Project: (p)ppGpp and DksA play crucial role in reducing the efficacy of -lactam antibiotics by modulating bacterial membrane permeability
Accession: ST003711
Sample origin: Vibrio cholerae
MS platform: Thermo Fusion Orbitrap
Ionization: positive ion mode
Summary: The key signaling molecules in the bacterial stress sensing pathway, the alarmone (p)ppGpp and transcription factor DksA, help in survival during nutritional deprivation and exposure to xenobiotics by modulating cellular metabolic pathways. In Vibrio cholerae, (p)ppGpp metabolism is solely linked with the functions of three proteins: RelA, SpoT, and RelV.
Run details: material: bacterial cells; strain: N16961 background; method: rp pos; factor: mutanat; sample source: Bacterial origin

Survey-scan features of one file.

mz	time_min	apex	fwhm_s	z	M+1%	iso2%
225.196	9.47	3.7e4	7	-	-	-
423.324	9.47	2.1e4	7	-	-	-
488.359	9.47	2.1e4	7	-	-	-
659.480	9.47	1.8e4	7	-	-	-
172.170	9.47	1.2e4	7	-	-	-
313.199	9.47	1.1e4	89	-	-	-
87.044	9.50	1.9e4	9	-	-	-
560.367	9.50	1.6e4	7	-	-	-
147.120	9.50	1.0e4	58	-	-	-
263.125	9.53	3.5e4	7	-	-	-
263.056	9.53	2.3e4	19	-	-	-
235.133	9.53	2.1e4	12	-	-	-
257.115	9.53	1.9e4	7	-	-	-
165.127	9.53	1.5e4	37	-	-	-
223.130	9.53	7.7e3	9	-	-	-
159.969	9.53	6.1e3	12	-	-	-
175.112	9.56	3.2e4	7	-	-	-
452.277	9.56	3.2e4	7	-	-	-
321.131	9.56	2.7e4	9	-	-	-
237.185	9.56	1.7e4	16	-	-	-
194.118	9.56	1.6e4	62	-	-	-
277.141	9.56	1.4e4	32	-	-	-
277.072	9.56	1.3e4	18	-	-	-
457.350	9.56	1.1e4	9	-	-	-
205.195	9.56	8.9e3	39	-	-	-
261.221	9.56	7.2e3	9	-	-	-
451.164	9.59	1.9e4	9	-	-	-
545.402	9.59	1.1e4	9	-	-	-
201.125	9.62	3.7e4	12	-	-	-
271.130	9.62	3.3e4	9	-	-	-
303.289	9.62	1.5e4	14	-	-	-
193.122	9.62	1.5e4	14	-	-	-
386.309	9.62	1.5e4	12	-	-	-
205.122	9.62	1.2e4	12	-	-	-
215.164	9.62	1.2e4	27	-	-	-
359.363	9.62	1.1e4	7	-	-	-
249.149	9.62	1.1e4	21	-	-	-
442.301	9.62	1.0e4	37	-	-	-
496.421	9.62	8.6e3	9	-	-	-
325.271	9.65	2.2e4	14	-	-	-
227.164	9.65	1.4e4	9	-	-	-
141.091	9.65	1.4e4	34	-	-	-
501.376	9.65	1.1e4	12	-	-	-
199.094	9.65	1.1e4	48	-	-	-
225.148	9.65	1.1e4	9	-	-	-
169.122	9.65	1.0e4	39	-	-	-
237.149	9.68	2.0e4	11	-	-	-
251.162	9.68	1.5e4	20	-	-	-
287.162	9.68	1.5e4	14	-	-	-
80.948	9.68	1.4e4	25	-	-	-
257.136	9.68	1.2e4	69	-	-	-
239.125	9.68	1.1e4	12	-	-	-
678.470	9.68	9.5e3	23	-	-	-
208.154	9.68	8.7e3	21	-	-	-
162.974	9.68	8.4e3	27	-	-	-
120.981	9.68	8.0e3	7	-	-	-
148.975	9.68	7.3e3	18	-	-	-
301.169	9.70	2.8e4	62	-	-	-
379.282	9.70	2.0e4	20	-	-	-
394.301	9.70	1.4e4	12	-	-	-
104.963	9.70	1.4e4	69	-	-	-
243.136	9.70	1.2e4	14	-	-	-
140.032	9.70	1.0e4	27	-	-	-
441.298	9.73	3.6e4	64	-	-	-
478.368	9.73	3.5e4	18	1	33	-
371.163	9.73	1.8e4	39	-	-	-
255.136	9.73	1.6e4	11	-	-	-
107.967	9.73	1.4e4	32	-	-	-
189.127	9.73	1.2e4	30	-	-	-
453.281	9.73	9.5e3	12	-	-	-
767.472	9.73	9.2e3	20	-	-	-
175.985	9.73	9.0e3	39	-	-	-
197.018	9.73	8.1e3	21	-	-	-
184.058	9.76	2.6e4	50	-	-	-
791.481	9.76	1.6e4	39	-	-	-
253.180	9.76	1.5e4	14	-	-	-
163.039	9.76	9.9e3	28	-	-	-
154.956	9.76	9.7e3	30	-	-	-
243.196	9.76	9.5e3	11	-	-	-
242.248	9.79	3.5e4	11	-	-	-
255.059	9.79	2.6e4	50	-	-	-
555.257	9.79	2.4e4	9	-	-	-
763.450	9.79	1.7e4	37	-	-	-
515.264	9.79	1.4e4	9	-	-	-
704.486	9.79	1.4e4	27	-	-	-
531.259	9.79	1.3e4	12	-	-	-
206.102	9.79	1.3e4	76	-	-	-
392.400	9.79	1.0e4	7	-	-	-
394.261	9.82	2.0e4	14	-	-	-
553.241	9.82	1.8e4	20	-	-	-
237.185	9.82	1.3e4	14	-	-	-
191.972	9.82	8.3e3	23	-	-	-
121.101	9.82	7.5e3	11	-	-	-
336.105	9.85	3.7e4	7	-	-	-
501.849	9.85	1.6e4	7	-	-	-
746.495	9.85	1.0e4	45	-	-	-
449.458	9.85	9.6e3	11	-	-	-
120.981	9.85	9.2e3	7	-	-	-
129.091	9.85	8.5e3	12	-	-	-
693.470	9.88	2.6e4	50	1	45	-
253.141	9.88	2.2e4	23	-	-	-
312.197	9.88	1.3e4	37	-	-	-
392.288	9.88	1.0e4	85	-	-	-
823.425	9.88	8.6e3	28	-	-	-
365.106	9.88	8.5e3	37	-	-	-
353.172	9.88	7.7e3	7	-	-	-
329.173	9.88	7.0e3	21	-	-	-
367.209	9.91	3.0e4	11	-	-	-
457.823	9.91	2.7e4	7	-	-	-
479.836	9.91	2.2e4	9	-	-	-
710.497	9.91	1.5e4	52	-	-	-
850.443	9.91	1.2e4	32	-	-	-
144.066	9.91	1.1e4	73	-	-	-
253.216	9.91	1.0e4	12	-	-	-
371.363	9.94	3.5e4	11	-	-	-
435.810	9.94	2.6e4	7	-	-	-
163.079	9.94	2.0e4	78	-	-	-
438.288	9.94	2.0e4	9	-	-	-
313.237	9.94	8.7e3	11	-	-	-
131.961	9.94	8.0e3	30	-	-	-
760.578	9.97	3.7e4	9	1	39	-
371.327	9.97	3.5e4	7	-	-	-
303.289	9.97	3.0e4	9	-	-	-
765.531	9.97	3.0e4	9	-	-	-
209.154	9.97	3.0e4	11	-	-	-
289.141	9.97	2.5e4	11	-	-	-
804.604	9.97	2.0e4	9	-	-	-
706.502	9.97	2.0e4	37	-	-	-
809.559	9.97	2.0e4	7	-	-	-
320.316	9.97	1.9e4	14	-	-	-
272.204	9.97	1.5e4	28	-	-	-
335.219	9.97	1.5e4	12	-	-	-
349.181	9.97	1.4e4	46	-	-	-
735.474	9.97	1.3e4	50	-	-	-
228.269	10.00	3.6e4	7	-	-	-
259.190	10.00	3.3e4	5	-	-	-
655.499	10.00	3.0e4	9	-	-	-
775.421	10.00	2.9e4	46	1	52	-
413.266	10.00	2.4e4	59	-	-	-
699.525	10.00	2.2e4	7	-	-	-
247.170	10.00	2.0e4	16	-	-	-
617.933	10.00	1.6e4	18	-	-	-
307.191	10.00	1.3e4	73	-	-	-
267.196	10.00	1.1e4	12	-	-	-
485.287	10.00	1.0e4	41	-	-	-
757.432	10.00	9.3e3	28	-	-	-
381.261	10.03	3.6e4	7	-	-	-
257.151	10.03	3.1e4	7	-	-	-
221.117	10.03	2.8e4	11	-	-	-
213.185	10.03	2.8e4	20	-	-	-
376.306	10.03	2.2e4	7	-	-	-
595.920	10.03	1.6e4	14	2	79	-
297.083	10.03	1.4e4	50	-	-	-
282.279	10.03	1.4e4	20	-	-	-
656.426	10.03	1.2e4	20	-	-	-
459.329	10.03	9.2e3	12	-	-	-
538.398	10.06	3.6e4	59	-	-	-
766.469	10.06	3.2e4	41	-	-	-
598.398	10.06	1.2e4	12	-	-	-
343.188	10.06	1.0e4	14	-	-	-
707.505	10.06	9.6e3	25	-	-	-
684.457	10.06	9.3e3	9	-	-	-
750.537	10.09	2.4e4	48	-	-	-
275.201	10.09	2.2e4	37	-	-	-
272.258	10.09	2.1e4	7	-	-	-
716.456	10.09	1.8e4	59	-	-	-
259.066	10.09	1.2e4	119	-	-	-
273.185	10.09	1.1e4	12	-	-	-
341.266	10.09	1.0e4	43	-	-	-
321.206	10.09	1.0e4	16	-	-	-
193.121	10.09	9.0e3	18	-	-	-
340.357	10.12	3.6e4	18	-	-	-
237.185	10.12	3.2e4	9	-	-	-
762.502	10.12	2.9e4	30	1	49	-
233.154	10.12	2.8e4	11	-	-	-
360.324	10.12	2.7e4	64	-	-	-
269.211	10.12	2.6e4	28	-	-	-
279.232	10.12	2.4e4	7	-	-	-
746.570	10.12	1.8e4	39	-	-	-
89.060	10.12	9.1e3	55	-	-	-
120.020	10.12	7.7e3	25	-	-	-
734.471	10.15	3.1e4	36	-	-	-
723.508	10.15	3.0e4	48	-	-	-
298.347	10.15	1.7e4	11	-	-	-
554.371	10.15	1.5e4	12	2	67	-
259.206	10.15	1.5e4	9	-	-	-
576.384	10.15	1.4e4	12	-	-	-
267.033	10.15	1.2e4	69	-	-	-
277.215	10.15	1.1e4	7	-	-	-
202.033	10.15	9.7e3	53	-	-	-
225.185	10.15	8.6e3	25	-	-	-
265.177	10.18	3.7e4	11	-	-	-
191.143	10.18	3.6e4	9	-	-	-
551.894	10.18	2.8e4	12	2	56	-
573.907	10.18	2.1e4	14	2	74	-
765.547	10.18	2.1e4	55	-	-	-
227.201	10.18	2.0e4	52	-	-	-
387.234	10.18	1.5e4	45	-	-	-
549.416	10.18	1.5e4	11	-	-	-
234.097	10.18	1.4e4	76	-	-	-
